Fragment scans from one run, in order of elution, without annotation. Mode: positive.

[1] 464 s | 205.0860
109.1138 <9>
117.0230 <9>
121.1543 <20>
131.0963 <9>
134.1367 <3>
135.1078 <19>
145.1619 <14>
147.0283 <65>
149.0546 <51>
159.8021 <7>
161.0895 <31>
162.9480 <27>
163.9936 <85>
170.1751 <10>
177.2002 <9>
187.1524 <100>
188.1849 <23>
202.1791 <39>
203.0703 <10>

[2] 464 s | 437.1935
98.9842 <17>
100.9887 <1>
109.1320 <1>
136.0013 <1>
141.0539 <1>
191.8776 <1>
210.9500 <5>
212.9469 <3>
233.8490 <1>
260.7815 <1>
303.1200 <2>
303.1563 <2>
338.7065 <1>
343.4048 <1>
437.1929 <100>

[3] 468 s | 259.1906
96.0919 <36>
105.0339 <72>
137.1237 <36>
147.0202 <57>
149.0366 <41>
184.1693 <45>
198.1841 <39>
198.9012 <48>
203.0612 <100>
216.9096 <75>
217.8829 <46>
228.9041 <38>
236.8791 <57>
241.1585 <80>
241.1958 <50>
251.2021 <37>

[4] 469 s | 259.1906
109.1215 <3>
129.0264 <24>
137.1118 <6>
147.0850 <61>
159.0645 <3>
161.1494 <4>
167.0821 <5>
177.1412 <7>
185.0907 <12>
187.1947 <5>
199.1692 <7>
201.1020 <21>
203.1367 <14>
213.1243 <5>
215.7635 <10>
217.1802 <16>
223.2311 <3>
226.2242 <4>
227.2003 <17>
229.1057 <5>
231.1414 <5>
231.9939 <2>
241.1949 <100>
242.2122 <20>

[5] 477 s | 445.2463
125.8462 <5>
248.1189 <5>
262.2264 <11>
277.9354 <4>
287.0635 <4>
303.2177 <7>
323.3396 <7>
327.3824 <9>
333.0511 <10>
335.8235 <5>
341.0474 <4>
343.3068 <7>
360.1794 <9>
373.3695 <7>
383.0896 <5>
384.4195 <26>
385.3084 <18>
387.2044 <13>
388.9855 <7>
400.9583 <9>
403.2569 <12>
403.9336 <6>
409.2018 <11>
415.4086 <6>
427.1864 <60>
428.4465 <11>
429.1101 <100>
436.6547 <10>

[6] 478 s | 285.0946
132.9938 <6>
137.0114 <5>
141.0865 <7>
147.0955 <10>
158.0325 <5>
163.0332 <9>
187.1514 <13>
193.0505 <13>
197.1939 <15>
210.2434 <7>
211.1142 <22>
212.1848 <6>
215.0948 <19>
223.0109 <15>
225.1689 <19>
227.0211 <10>
229.1187 <47>
239.0851 <65>
241.2020 <26>
243.1531 <45>
246.9340 <7>
250.1421 <7>
253.2928 <12>
257.0797 <9>
265.1955 <7>
267.2354 <86>
268.1493 <100>
268.9971 <27>

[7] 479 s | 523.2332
201.1268 <3>
317.0309 <4>
363.1138 <3>
387.4182 <3>
389.1349 <5>
403.0249 <8>
430.4992 <3>
437.9067 <6>
441.3885 <4>
446.9871 <6>
449.2964 <5>
450.8121 <4>
451.8772 <3>
460.2992 <4>
461.6817 <4>
462.9179 <9>
465.2429 <57>
466.0691 <6>
467.0421 <4>
478.8812 <16>
479.7817 <4>
487.5091 <3>
488.1678 <4>
492.9311 <8>
504.9988 <100>
506.0512 <39>
507.2884 <4>
514.7611 <7>

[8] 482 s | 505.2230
283.0092 <7>
343.4092 <8>
349.2229 <5>
381.8806 <7>
385.2522 <7>
409.3392 <5>
411.3896 <6>
420.1090 <10>
420.9524 <5>
424.9946 <7>
426.0025 <5>
428.4872 <6>
443.0999 <7>
443.9461 <6>
445.0262 <22>
445.8376 <12>
447.3018 <12>
448.9665 <55>
460.7259 <21>
461.7388 <9>
463.1465 <6>
478.0078 <7>
481.8320 <5>
487.4261 <97>
488.3423 <100>
489.0933 <10>
496.2581 <6>
497.0537 <10>

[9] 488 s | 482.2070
231.1995 <3>
252.0583 <2>
254.2903 <4>
305.7082 <3>
328.2991 <2>
348.1646 <4>
369.3749 <5>
390.2165 <3>
396.9616 <7>
405.8809 <2>
418.9705 <3>
421.9235 <19>
423.9330 <6>
425.0933 <6>
426.2873 <5>
430.9110 <2>
434.2438 <2>
436.3443 <4>
437.8201 <6>
439.1365 <4>
446.1355 <5>
447.2143 <4>
450.5485 <4>
452.1654 <5>
459.9060 <3>
464.0627 <38>
465.1363 <100>
465.8506 <4>

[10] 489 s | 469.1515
223.0912 <1>
229.2086 <1>
343.0538 <1>
355.3681 <1>
356.8050 <1>
381.1337 <2>
385.3257 <1>
393.0422 <2>
394.4378 <1>
401.0463 <1>
407.2114 <3>
409.1971 <7>
411.2361 <1>
413.2016 <1>
419.4892 <1>
425.0005 <2>
425.9046 <2>
427.1136 <2>
427.7405 <2>
430.8590 <1>
433.2947 <2>
437.3019 <2>
438.7861 <3>
442.0224 <2>
451.2431 <15>
452.2375 <4>
460.3423 <1>
469.1585 <100>

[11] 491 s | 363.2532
99.0666 <27>
148.9453 <15>
241.1593 <4>
245.7997 <3>
247.0119 <100>
265.0538 <17>
303.0227 <6>
319.2828 <2>
331.1481 <2>
345.0864 <21>
346.0456 <7>

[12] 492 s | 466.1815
332.1706 <4>
387.1921 <5>
388.1692 <60>
409.1221 <5>
410.0670 <20>
433.1178 <6>
434.1250 <100>
448.2841 <4>
449.1413 <28>

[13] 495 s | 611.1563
355.0357 <11>
356.0314 <15>
555.0919 <100>
593.3630 <2>

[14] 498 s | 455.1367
167.0931 <7>
169.1399 <14>
251.1459 <10>
273.3370 <9>
307.3063 <12>
315.1292 <15>
323.0945 <8>
334.9738 <9>
369.7765 <11>
371.2424 <16>
372.9897 <10>
375.2144 <31>
392.3773 <9>
393.0647 <10>
395.1544 <72>
396.0049 <8>
397.1922 <32>
399.0665 <17>
408.6994 <17>
410.8018 <17>
412.4674 <11>
413.4563 <15>
414.2056 <10>
419.4436 <14>
436.3470 <26>
437.3109 <100>
438.0296 <8>
447.3427 <14>

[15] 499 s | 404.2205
113.0447 <6>
132.1462 <4>
185.0588 <5>
207.1931 <4>
221.2220 <5>
243.0157 <13>
251.0427 <4>
272.2462 <6>
274.9279 <4>
284.0256 <7>
295.2719 <5>
319.1484 <15>
328.0823 <3>
342.2301 <5>
343.3965 <12>
344.1245 <4>
346.1280 <5>
351.2855 <5>
358.2723 <3>
360.1794 <7>
361.2899 <4>
368.0565 <6>
369.2639 <15>
372.2321 <4>
376.2550 <6>
386.1284 <100>
387.1214 <52>
387.9185 <4>

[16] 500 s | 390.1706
168.1627 <3>
241.2356 <3>
252.0610 <6>
253.0995 <3>
258.2765 <3>
270.3098 <3>
291.2420 <3>
297.0408 <5>
302.0667 <3>
304.9605 <9>
308.1873 <4>
316.1563 <3>
318.7423 <3>
325.1307 <15>
326.1453 <3>
327.1575 <4>
329.1199 <6>
329.9761 <8>
332.2214 <6>
333.1896 <31>
334.2038 <45>
335.0850 <17>
345.9022 <10>
348.1042 <4>
358.1946 <4>
360.1323 <3>
372.1375 <100>
372.9922 <42>

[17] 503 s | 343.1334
105.0255 <31>
221.0265 <21>
223.0069 <100>
240.2588 <3>
249.0796 <3>
297.1855 <2>
325.0738 <5>

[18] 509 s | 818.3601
371.2548 <6>
372.0864 <5>
376.1739 <4>
395.3424 <3>
432.3036 <3>
519.3252 <4>
541.3812 <4>
550.1427 <3>
610.1097 <6>
633.5781 <15>
652.6983 <5>
653.4479 <4>
704.3171 <5>
711.4259 <9>
720.6246 <11>
726.0520 <7>
729.2400 <29>
731.4722 <17>
750.1273 <3>
757.2025 <5>
758.1185 <5>
763.1630 <6>
765.2120 <7>
772.1672 <4>
783.3761 <100>
799.9277 <10>
800.5862 <16>
801.2388 <3>

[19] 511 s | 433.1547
208.9437 <5>
210.8449 <7>
215.1401 <4>
223.0693 <3>
245.0128 <3>
279.0742 <7>
318.8283 <12>
320.8775 <100>
321.9259 <3>
322.8723 <61>
377.0555 <37>
388.2108 <5>
415.2292 <3>

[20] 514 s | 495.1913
369.1015 <14>
439.0958 <100>
477.1667 <4>
478.1167 <2>

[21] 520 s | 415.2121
119.0373 <100>
126.9886 <8>
133.0248 <6>
227.1400 <3>
247.1484 <4>
259.1578 <3>
277.1591 <7>
279.1519 <7>
295.1380 <36>
327.2160 <2>
354.3354 <3>
359.0853 <4>
370.9719 <3>
383.1399 <5>
397.1254 <22>
398.1598 <5>

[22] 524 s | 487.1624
170.9190 <8>
313.2807 <7>
340.2226 <15>
343.3415 <10>
357.2214 <9>
368.2283 <12>
375.1689 <36>
388.1593 <21>
405.0501 <9>
408.3707 <9>
412.1234 <9>
424.1027 <10>
425.3144 <13>
427.1703 <36>
429.1618 <17>
431.2337 <100>
439.7236 <11>
441.3544 <12>
442.1564 <9>
443.1682 <19>
445.1545 <12>
446.1240 <18>
451.1217 <8>
457.1078 <14>
468.3012 <24>
469.0959 <87>
470.3938 <46>
471.9043 <8>

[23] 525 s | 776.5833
184.1455 <7>
295.1681 <9>
305.0885 <5>
371.0505 <5>
393.3928 <4>
512.4353 <7>
591.5840 <100>
606.0942 <3>
612.5262 <10>
657.1991 <7>
678.8391 <15>
691.3918 <7>
692.5421 <3>
699.5685 <5>
704.5618 <6>
711.3839 <11>
713.8373 <10>
715.9454 <4>
735.1216 <6>
739.9659 <5>
741.6202 <7>
749.3574 <5>
752.0200 <8>
758.3057 <33>
759.0979 <42>
763.0691 <7>
768.5402 <5>
773.1133 <5>

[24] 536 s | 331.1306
101.0639 <3>
175.0116 <58>
180.9819 <9>
210.0755 <2>
211.0786 <5>
227.0334 <10>
230.9791 <50>
253.0441 <6>
255.0648 <5>
270.8007 <3>
275.0224 <100>
301.1496 <5>
313.1401 <6>

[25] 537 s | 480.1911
343.1773 <4>
420.1596 <5>
421.1249 <3>
424.1288 <9>
435.4025 <2>
438.9356 <3>
445.2635 <4>
449.3036 <2>
462.1891 <12>
463.1192 <100>

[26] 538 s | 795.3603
390.0689 <3>
403.2223 <3>
409.1127 <100>
513.3116 <4>
575.1718 <3>
621.2203 <3>
641.8033 <5>
648.8878 <2>
697.4977 <30>
708.5397 <3>
710.3845 <4>
712.3395 <2>
733.4631 <2>
735.5197 <9>
737.4526 <5>
750.2000 <3>
753.1782 <3>
777.2650 <20>
778.0468 <4>
787.0280 <3>

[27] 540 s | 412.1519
209.0958 <38>
328.0800 <5>
351.1351 <100>
395.0665 <3>

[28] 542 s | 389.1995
213.1310 <2>
222.0069 <4>
298.1270 <2>
315.1675 <3>
329.0497 <4>
331.2473 <9>
332.1306 <28>
333.0884 <100>
333.9121 <2>
342.7025 <3>
343.3447 <3>
344.4050 <2>
345.0657 <4>
354.1688 <2>
357.2839 <2>
371.1364 <19>
372.0548 <20>

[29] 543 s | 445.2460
253.1966 <5>
261.0675 <5>
305.1192 <5>
309.1263 <4>
325.3201 <10>
327.3236 <8>
333.1308 <7>
341.0474 <13>
351.0192 <6>
355.6542 <6>
367.0908 <6>
369.2928 <6>
384.0692 <11>
385.0424 <17>
387.1803 <11>
389.2616 <6>
396.9078 <8>
401.1136 <5>
402.1786 <5>
404.0281 <4>
409.0805 <6>
413.2364 <4>
417.4333 <6>
427.0691 <41>
428.2698 <36>
429.1599 <100>
436.2731 <9>
436.8894 <14>

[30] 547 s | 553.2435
358.1083 <7>
371.1077 <12>
372.2014 <7>
383.0552 <11>
412.0986 <5>
435.2477 <6>
442.0015 <7>
446.4364 <10>
449.1469 <7>
467.9825 <13>
471.0651 <5>
491.0851 <6>
493.0232 <38>
493.9857 <16>
495.1191 <100>
496.1894 <9>
497.1447 <8>
507.0652 <7>
508.8169 <13>
510.1030 <7>
511.0733 <9>
512.2223 <9>
523.4093 <6>
535.1367 <88>
536.1861 <39>
541.5571 <7>
545.2908 <10>
553.2374 <57>

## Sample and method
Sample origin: Homo sapiens
MS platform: LTQ Orbitrap Velos
Treatment: pandemic H1N1 influenza virus (Cal04)
Method: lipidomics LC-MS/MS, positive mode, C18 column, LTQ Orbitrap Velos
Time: 12 h
Extract: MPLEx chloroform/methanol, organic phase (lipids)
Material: cultured lung cells, lipid extract
Strain: Calu-3
Project: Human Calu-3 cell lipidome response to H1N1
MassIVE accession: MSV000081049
